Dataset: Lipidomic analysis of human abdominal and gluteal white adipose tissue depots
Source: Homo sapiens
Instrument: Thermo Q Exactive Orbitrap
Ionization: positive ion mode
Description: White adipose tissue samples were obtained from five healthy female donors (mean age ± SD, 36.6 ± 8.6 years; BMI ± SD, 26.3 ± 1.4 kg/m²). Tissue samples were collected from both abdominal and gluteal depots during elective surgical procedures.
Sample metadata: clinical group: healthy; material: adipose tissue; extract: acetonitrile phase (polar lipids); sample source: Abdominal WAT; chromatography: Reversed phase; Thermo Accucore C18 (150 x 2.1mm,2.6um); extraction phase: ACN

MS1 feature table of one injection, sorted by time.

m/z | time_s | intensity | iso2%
279.1807 | 526 | 6.2e4 | -
530.4421 | 526 | 5.8e4 | -
874.5575 | 526 | 5.6e4 | -
443.8328 | 526 | 4.9e4 | -
755.5592 | 528 | 2.7e5 | -
810.5292 | 528 | 2.2e5 | -
556.8613 | 528 | 1.5e5 | -
702.8650 | 528 | 9.5e4 | -
808.5154 | 528 | 8.9e4 | -
345.2641 | 528 | 5.2e4 | -
450.3582 | 528 | 4.5e4 | -
295.2124 | 528 | 4.5e4 | -
698.4998 | 531 | 1.2e5 | -
538.5570 | 531 | 7.2e4 | -
742.5631 | 534 | 2.8e5 | -
409.3109 | 534 | 1.6e5 | -
481.4739 | 534 | 7.7e4 | -
285.2984 | 534 | 4.9e4 | -
385.1548 | 536 | 7.1e4 | -
521.8505 | 536 | 6.1e4 | -
677.5604 | 539 | 3.5e5 | -
802.5369 | 539 | 1.6e5 | -
270.9782 | 539 | 1.0e5 | -
805.5559 | 539 | 1.0e5 | -
336.1293 | 539 | 9.9e4 | -
725.5222 | 539 | 5.6e4 | -
615.4882 | 539 | 5.1e4 | -
714.5075 | 542 | 7.4e4 | -
417.3467 | 542 | 6.5e4 | -
479.2628 | 542 | 6.5e4 | -
651.3366 | 542 | 6.1e4 | -
692.5240 | 544 | 4.5e5 | -
719.8556 | 544 | 5.8e4 | -
255.1961 | 544 | 5.6e4 | -
427.8473 | 544 | 5.3e4 | -
770.8519 | 544 | 5.3e4 | -
305.9126 | 544 | 5.1e4 | -
813.5475 | 544 | 4.8e4 | -
711.5423 | 547 | 3.2e5 | -
302.1450 | 547 | 1.2e5 | -
507.1393 | 547 | 6.4e4 | -
383.3316 | 547 | 5.9e4 | -
782.4892 | 547 | 5.1e4 | -
293.1740 | 547 | 4.4e4 | -
794.5705 | 550 | 1.3e5 | -
924.2718 | 552 | 4.7e5 | 72
256.9627 | 552 | 6.7e4 | -
890.7817 | 552 | 5.6e4 | -
480.8417 | 552 | 5.3e4 | -
858.5269 | 555 | 2.4e5 | -
880.5920 | 555 | 1.5e5 | -
715.5762 | 558 | 1.4e5 | -
358.2018 | 560 | 2.6e5 | -
714.5436 | 560 | 1.1e5 | -
322.1863 | 560 | 7.1e4 | -
866.7812 | 560 | 6.7e4 | -
408.2860 | 560 | 5.7e4 | -
287.1489 | 560 | 5.5e4 | -
778.5367 | 563 | 4.5e5 | -
766.5357 | 563 | 3.7e5 | -
955.7580 | 563 | 1.7e5 | -
854.5707 | 563 | 1.7e5 | -
719.5707 | 563 | 1.6e5 | -
740.5232 | 563 | 1.4e5 | -
449.3614 | 563 | 9.0e4 | -
513.4199 | 563 | 7.0e4 | -
402.3583 | 563 | 5.7e4 | -
558.4734 | 566 | 4.6e5 | -
828.5521 | 566 | 4.0e5 | -
640.5882 | 566 | 3.1e5 | -
383.3158 | 566 | 2.6e5 | -
714.5077 | 566 | 1.5e5 | -
586.5052 | 566 | 1.1e5 | -
446.3489 | 566 | 7.0e4 | -
411.1729 | 566 | 6.4e4 | -
657.5871 | 566 | 6.0e4 | -
302.2332 | 566 | 5.7e4 | -
551.5045 | 566 | 5.0e4 | -
592.4582 | 568 | 4.4e5 | -
433.3682 | 568 | 3.5e5 | -
415.3576 | 568 | 2.0e5 | -
577.5198 | 568 | 1.7e5 | -
544.4234 | 568 | 9.6e4 | -
291.1954 | 568 | 7.2e4 | -
417.3780 | 568 | 6.2e4 | -
475.3108 | 568 | 6.1e4 | -
341.2691 | 568 | 6.1e4 | -
527.9058 | 568 | 5.8e4 | -
784.5114 | 571 | 4.5e5 | -
806.4933 | 571 | 2.3e5 | -
526.3622 | 571 | 7.3e4 | -
651.8674 | 571 | 6.8e4 | -
371.1017 | 571 | 6.7e4 | -
561.8663 | 571 | 6.7e4 | -
786.5433 | 574 | 1.4e5 | -
362.2907 | 574 | 7.9e4 | -
494.8301 | 574 | 7.0e4 | -
834.5272 | 577 | 4.3e5 | -
856.5088 | 577 | 2.0e5 | -
624.8487 | 577 | 1.1e5 | -
